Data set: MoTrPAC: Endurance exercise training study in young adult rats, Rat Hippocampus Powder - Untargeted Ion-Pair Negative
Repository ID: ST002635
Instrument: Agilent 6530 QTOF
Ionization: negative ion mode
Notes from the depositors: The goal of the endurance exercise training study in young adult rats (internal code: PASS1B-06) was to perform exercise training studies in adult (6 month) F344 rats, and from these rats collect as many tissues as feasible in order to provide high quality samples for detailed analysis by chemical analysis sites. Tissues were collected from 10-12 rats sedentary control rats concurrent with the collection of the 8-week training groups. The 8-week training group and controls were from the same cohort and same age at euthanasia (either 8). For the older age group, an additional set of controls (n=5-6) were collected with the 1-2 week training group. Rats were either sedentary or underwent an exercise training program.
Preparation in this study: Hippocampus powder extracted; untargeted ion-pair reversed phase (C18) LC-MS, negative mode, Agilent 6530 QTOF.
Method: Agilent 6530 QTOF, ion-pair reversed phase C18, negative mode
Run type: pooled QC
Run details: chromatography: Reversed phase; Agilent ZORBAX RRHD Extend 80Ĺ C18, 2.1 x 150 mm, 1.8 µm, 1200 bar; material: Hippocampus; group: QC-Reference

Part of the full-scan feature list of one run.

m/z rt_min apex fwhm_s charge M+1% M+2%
823.613 14.77 1.2e3 47 - - -
806.623 14.77 1.0e3 19 - - -
1154.020 14.77 1.0e3 14 - - -
883.620 14.77 9.1e2 21 - - -
651.228 14.77 8.6e2 7 - - -
894.946 14.77 8.4e2 4 - - -
574.321 14.77 7.8e2 14 - - -
486.876 14.78 2.3e3 8 - - -
829.295 14.78 2.2e3 10 1 43 -
595.289 14.78 1.7e3 5 - - -
914.274 14.78 1.3e3 15 - - -
467.310 14.78 1.2e3 4 - - -
568.268 14.78 9.6e2 6 - - -
512.309 14.78 9.6e2 5 - - -
1046.022 14.78 9.3e2 9 - - -
1103.020 14.78 8.3e2 6 - - -
489.366 14.80 2.3e3 14 - - -
629.247 14.80 2.0e3 5 - - -
231.944 14.80 1.8e3 15 - - -
668.627 14.80 1.8e3 31 - - -
551.327 14.80 1.2e3 18 - - -
115.921 14.80 1.1e3 19 - - -
601.942 14.80 8.9e2 6 - - -
413.329 14.80 8.5e2 12 - - -
1174.965 14.82 2.8e3 12 - - -
727.592 14.82 1.9e3 29 - - -
659.345 14.82 1.6e3 11 - - -
388.181 14.82 1.2e3 9 - - -
744.321 14.82 1.2e3 15 - - -
999.251 14.82 9.8e2 11 - - -
928.291 14.83 3.4e3 10 - - -
574.169 14.83 3.3e3 6 1 19 -
1013.267 14.83 2.5e3 9 1 43 -
852.585 14.83 2.5e3 9 1 34 -
1098.246 14.83 2.2e3 10 1 68 31
520.268 14.83 2.0e3 9 1 41 -
531.275 14.83 1.9e3 4 - - -
822.613 14.83 1.8e3 36 - - -
571.334 14.83 1.3e3 15 - - -
1158.028 14.83 1.1e3 12 - - -
1044.016 14.83 1.0e3 9 - - -
732.623 14.83 9.6e2 29 - - -
930.293 14.83 9.5e2 6 - - -
498.315 14.83 9.4e2 19 - - -
656.171 14.83 8.9e2 8 - - -
587.370 14.83 8.8e2 11 - - -
1088.012 14.83 8.6e2 4 - - -
1058.018 14.83 8.6e2 5 - - -
492.166 14.85 2.9e3 10 1 29 -
378.158 14.85 2.4e3 6 - - -
654.305 14.85 1.8e3 7 - - -
728.594 14.85 1.6e3 23 - - -
659.145 14.85 1.4e3 10 - - -
1136.030 14.85 1.2e3 12 - - -
463.137 14.85 1.1e3 5 - - -
465.308 14.85 9.6e2 12 - - -
63.993 14.85 7.9e2 8 - - -
1048.011 14.85 7.8e2 15 - - -
507.273 14.87 2.8e3 4 - - -
493.338 14.87 2.7e3 34 - - -
826.471 14.87 1.6e3 6 - - -
848.454 14.87 1.6e3 6 - - -
928.086 14.87 1.4e3 4 - - -
402.296 14.87 1.4e3 19 - - -
903.479 14.87 1.3e3 5 - - -
640.283 14.87 1.3e3 11 - - -
621.395 14.87 1.3e3 10 1 49 -
305.022 14.87 1.2e3 15 - - -
980.190 14.87 9.7e2 8 - - -
1091.993 14.87 9.6e2 11 - - -
644.345 14.87 9.5e2 17 - - -
725.263 14.87 9.5e2 4 - - -
492.324 14.87 9.2e2 23 - - -
824.609 14.87 8.0e2 15 - - -
494.332 14.88 3.3e3 32 1 45 -
818.502 14.88 2.4e3 8 1 40 -
810.239 14.88 1.6e3 9 - - -
882.619 14.88 1.2e3 23 - - -
415.354 14.88 1.2e3 7 - - -
337.184 14.88 1.0e3 9 - - -
659.341 14.88 1.0e3 4 - - -
392.975 14.88 8.5e2 14 - - -
1186.026 14.88 8.4e2 9 - - -
845.521 14.90 3.3e3 5 1 32 -
666.299 14.90 3.0e3 6 - - -
929.496 14.90 1.7e3 7 1 83 -
1014.473 14.90 1.6e3 6 - - -
542.303 14.90 1.3e3 38 - - -
929.294 14.90 1.2e3 10 - - -
1066.013 14.90 1.0e3 9 - - -
367.218 14.90 8.0e2 4 - - -
435.211 14.92 2.2e3 5 - - -
132.924 14.92 2.0e3 8 - - -
631.345 14.92 1.7e3 8 - - -
571.195 14.92 1.5e3 9 - - -
557.301 14.92 1.4e3 8 - - -
1099.452 14.92 1.4e3 4 - - -
1184.226 14.92 1.1e3 9 - - -
675.362 14.92 9.6e2 7 - - -
507.356 14.92 9.3e2 10 - - -
593.369 14.92 9.1e2 6 - - -
922.028 14.92 9.0e2 15 - - -
892.518 14.93 2.6e3 4 - - -
969.230 14.93 1.5e3 4 - - -
1164.017 14.93 8.3e2 12 - - -
570.330 14.95 2.7e3 29 - - -
714.299 14.95 2.6e3 7 - - -
609.256 14.95 1.7e3 5 - - -
799.275 14.95 1.5e3 7 - - -
1123.449 14.95 1.3e3 4 - - -
884.253 14.95 1.3e3 6 - - -
708.351 14.95 1.0e3 6 - - -
1054.210 14.95 8.0e2 4 - - -
548.319 14.97 3.1e3 6 - - -
953.494 14.97 2.5e3 6 1 87 -
755.212 14.97 2.1e3 5 - - -
1038.473 14.97 2.0e3 4 - - -
670.235 14.97 1.7e3 13 - - -
854.503 14.97 1.3e3 4 1 60 -
588.334 14.97 1.2e3 7 - - -
711.326 14.97 8.1e2 5 - - -
1043.610 14.98 3.0e3 4 1 53 -
769.328 14.98 2.8e3 5 - - -
942.103 14.98 1.9e3 4 - - -
279.232 14.98 1.9e3 7 - - -
854.306 14.98 1.9e3 8 - - -
857.280 14.98 1.4e3 5 - - -
1071.485 14.98 1.1e3 4 - - -
1145.681 14.98 1.1e3 5 - - -
840.189 14.98 1.1e3 10 - - -
851.331 14.98 9.6e2 7 - - -
1010.141 14.98 8.9e2 4 - - -
1180.091 14.98 8.3e2 5 - - -
491.323 15.00 2.2e3 9 - - -
772.304 15.00 2.1e3 6 1 70 -
766.354 15.00 1.8e3 6 - - -
546.285 15.00 1.3e3 22 - - -
568.315 15.00 1.2e3 24 - - -
567.330 15.00 1.1e3 7 - - -
353.216 15.00 1.1e3 9 - - -
677.400 15.00 9.7e2 5 - - -
585.464 15.00 9.1e2 5 - - -
470.263 15.02 3.0e3 54 - - -
1019.610 15.02 1.8e3 5 - - -
646.233 15.02 1.2e3 6 - - -
636.008 15.02 9.8e2 29 - - -
1158.015 15.02 8.7e2 8 - - -
882.536 15.03 2.6e3 6 1 54 -
830.303 15.03 2.5e3 4 - - -
349.205 15.03 2.3e3 4 - - -
558.288 15.03 2.0e3 5 - - -
561.255 15.03 1.9e3 6 - - -
830.500 15.03 1.7e3 6 1 69 -
1122.684 15.03 1.7e3 5 - - -
564.335 15.03 1.7e3 5 - - -
995.612 15.03 1.5e3 5 1 86 -
477.953 15.03 1.5e3 16 - - -
506.181 15.03 1.4e3 5 - - -
503.206 15.03 1.3e3 12 - - -
377.191 15.03 1.1e3 22 - - -
915.283 15.03 1.1e3 4 - - -
1062.636 15.03 9.3e2 4 - - -
882.610 15.03 9.0e2 16 - - -
646.290 15.03 8.8e2 10 - - -
748.302 15.05 3.3e3 6 - - -
504.310 15.05 2.6e3 6 - - -
387.027 15.05 2.6e3 12 - - -
833.279 15.05 1.8e3 7 - - -
447.216 15.05 1.6e3 6 - - -
827.329 15.05 1.5e3 6 - - -
1019.021 15.05 1.4e3 13 - - -
918.257 15.05 1.3e3 6 - - -
433.237 15.05 1.2e3 7 - - -
680.974 15.05 1.0e3 35 - - -
498.309 15.05 9.9e2 6 - - -
816.486 15.05 9.5e2 5 - - -
967.510 15.05 7.9e2 6 - - -
943.510 15.07 3.2e3 6 1 61 32
849.065 15.07 2.8e3 11 1 27 -
472.004 15.07 2.7e3 34 - - -
1028.486 15.07 2.1e3 6 1 84 -
519.365 15.07 2.0e3 5 - - -
1113.464 15.07 1.5e3 5 1 65 -
1198.441 15.07 1.4e3 5 - - -
1047.487 15.07 1.2e3 7 - - -
505.336 15.07 9.7e2 13 - - -
912.308 15.07 9.3e2 5 - - -
682.282 15.07 8.0e2 5 - - -
679.110 15.08 2.9e3 13 1 31 -
764.087 15.08 2.3e3 13 1 34 -
474.978 15.08 2.0e3 29 - - -
934.042 15.08 1.5e3 14 - - -
390.000 15.08 1.4e3 32 - - -
526.458 15.08 1.4e3 4 - - -
598.969 15.08 1.2e3 29 - - -
585.347 15.08 7.9e2 5 - - -
526.296 15.10 2.1e3 5 - - -
475.329 15.10 1.9e3 40 - - -
681.366 15.10 1.6e3 4 - - -
765.338 15.10 1.4e3 6 - - -
